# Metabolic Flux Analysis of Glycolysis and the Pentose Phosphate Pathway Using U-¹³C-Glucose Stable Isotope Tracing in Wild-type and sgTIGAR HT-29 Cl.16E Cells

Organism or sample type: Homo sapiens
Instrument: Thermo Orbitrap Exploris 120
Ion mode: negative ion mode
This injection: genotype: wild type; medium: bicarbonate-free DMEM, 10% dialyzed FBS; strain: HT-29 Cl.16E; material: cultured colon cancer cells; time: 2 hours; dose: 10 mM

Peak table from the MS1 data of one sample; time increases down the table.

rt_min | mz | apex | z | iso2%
5.59 | 631.0662 | 6.8e5 | 2 | -
5.59 | 271.9261 | 5.9e5 | - | -
5.59 | 494.0470 | 4.9e5 | 1 | -
5.59 | 136.8917 | 3.2e5 | - | -
5.59 | 946.6002 | 3.0e5 | - | -
5.59 | 323.0286 | 3.0e5 | - | -
5.59 | 196.8948 | 2.9e5 | - | -
5.59 | 328.9372 | 2.8e5 | - | -
5.59 | 168.9813 | 2.5e5 | - | -
5.59 | 960.6014 | 2.5e5 | 2 | -
5.59 | 129.0194 | 2.4e5 | - | -
5.59 | 716.0796 | 2.3e5 | 1 | -
5.59 | 118.9926 | 1.9e5 | - | -
5.59 | 726.0333 | 1.9e5 | - | -
5.59 | 950.1116 | 1.9e5 | - | -
5.59 | 688.0650 | 1.8e5 | 1 | -
5.60 | 231.0622 | 1.9e6 | 1 | -
5.60 | 96.9696 | 7.2e5 | - | -
5.60 | 160.0251 | 6.9e5 | - | -
5.60 | 112.0517 | 5.6e5 | - | -
5.60 | 732.0407 | 5.4e5 | 1 | -
5.60 | 718.0875 | 4.7e5 | - | -
5.60 | 167.0462 | 4.5e5 | - | -
5.60 | 740.0682 | 3.6e5 | - | -
5.60 | 217.0030 | 3.4e5 | - | -
5.60 | 654.0512 | 2.6e5 | 1 | -
5.60 | 172.0008 | 2.0e5 | - | -
5.60 | 162.0319 | 1.9e5 | - | -
5.60 | 116.0353 | 1.8e5 | - | -
5.60 | 201.0255 | 1.8e6 | - | -
5.60 | 168.9893 | 5.3e5 | - | -
5.60 | 101.0244 | 2.9e5 | - | -
5.60 | 217.0466 | 2.8e5 | - | -
5.60 | 814.0445 | 2.7e5 | - | -
5.60 | 759.1791 | 1.8e5 | - | -
5.61 | 143.9914 | 2.9e5 | - | -
5.61 | 379.0860 | 1.8e5 | 2 | -
5.62 | 116.9286 | 9.4e5 | - | -
5.62 | 308.0759 | 4.0e5 | - | -
5.62 | 272.8832 | 2.1e5 | - | -
5.62 | 300.0490 | 8.2e5 | 1 | -
5.62 | 306.0692 | 2.7e5 | - | -
5.62 | 195.9058 | 2.7e5 | - | -
5.62 | 116.9725 | 2.5e5 | - | -
5.62 | 154.0622 | 2.5e5 | - | -
5.63 | 194.9059 | 1.7e6 | - | -
5.63 | 146.9660 | 1.7e6 | - | -
5.63 | 143.9915 | 4.4e5 | - | -
5.63 | 335.0263 | 4.1e5 | 1 | -
5.63 | 317.0577 | 2.8e5 | - | -
5.63 | 316.0544 | 2.4e5 | - | -
5.63 | 422.0461 | 2.2e5 | 1 | 10
5.64 | 340.0429 | 6.8e5 | 1 | 7
5.64 | 112.0517 | 3.9e5 | - | -
5.64 | 131.0350 | 1.9e5 | - | -
5.64 | 174.0408 | 4.5e5 | 1 | -
5.64 | 149.0365 | 3.2e5 | - | -
5.65 | 134.8947 | 4.4e5 | - | -
5.65 | 366.9908 | 2.6e5 | - | -
5.65 | 203.0231 | 2.5e5 | - | -
5.65 | 354.0312 | 2.4e5 | - | -
5.65 | 250.0462 | 2.1e5 | - | -
5.66 | 168.0431 | 1.0e6 | - | -
5.66 | 85.0295 | 4.1e5 | - | -
5.66 | 282.9578 | 3.8e5 | - | -
5.66 | 101.0244 | 2.4e5 | - | -
5.66 | 103.0401 | 2.1e5 | - | -
5.67 | 160.0252 | 1.5e6 | - | -
5.67 | 133.0143 | 1.4e6 | - | -
5.67 | 116.0354 | 4.8e5 | - | -
5.67 | 162.0319 | 3.7e5 | - | -
5.67 | 87.0088 | 2.0e5 | - | -
5.67 | 168.9812 | 4.2e5 | - | -
5.67 | 232.0130 | 3.1e5 | - | -
5.67 | 136.0074 | 2.3e5 | - | -
5.67 | 238.9104 | 1.9e5 | - | -
5.68 | 426.0128 | 1.7e6 | - | -
5.68 | 431.0290 | 5.8e5 | - | -
5.68 | 174.9469 | 9.6e5 | - | -
5.68 | 393.1085 | 6.1e5 | - | -
5.68 | 338.9887 | 5.3e5 | - | -
5.68 | 336.0696 | 4.3e5 | - | -
5.68 | 275.0448 | 3.4e5 | - | -
5.68 | 267.9621 | 2.2e5 | - | -
5.68 | 586.8540 | 6.5e5 | - | -
5.68 | 397.8897 | 6.5e5 | - | -
5.68 | 160.9297 | 5.0e5 | - | -
5.68 | 258.9265 | 4.1e5 | - | -
5.68 | 552.9586 | 3.8e5 | - | -
5.68 | 279.9491 | 1.9e5 | - | -
5.69 | 201.0709 | 1.4e6 | 1 | 24
5.69 | 488.8772 | 1.3e6 | - | -
5.69 | 453.0181 | 5.0e5 | - | -
5.69 | 85.0043 | 2.6e5 | - | -
5.69 | 428.8561 | 2.4e5 | - | -
5.69 | 344.0054 | 2.1e5 | - | -
5.69 | 975.0440 | 2.0e5 | - | -
5.69 | 412.8697 | 1.6e6 | 1 | 17
5.69 | 232.9024 | 6.2e5 | - | -
5.69 | 684.8306 | 5.3e5 | - | -
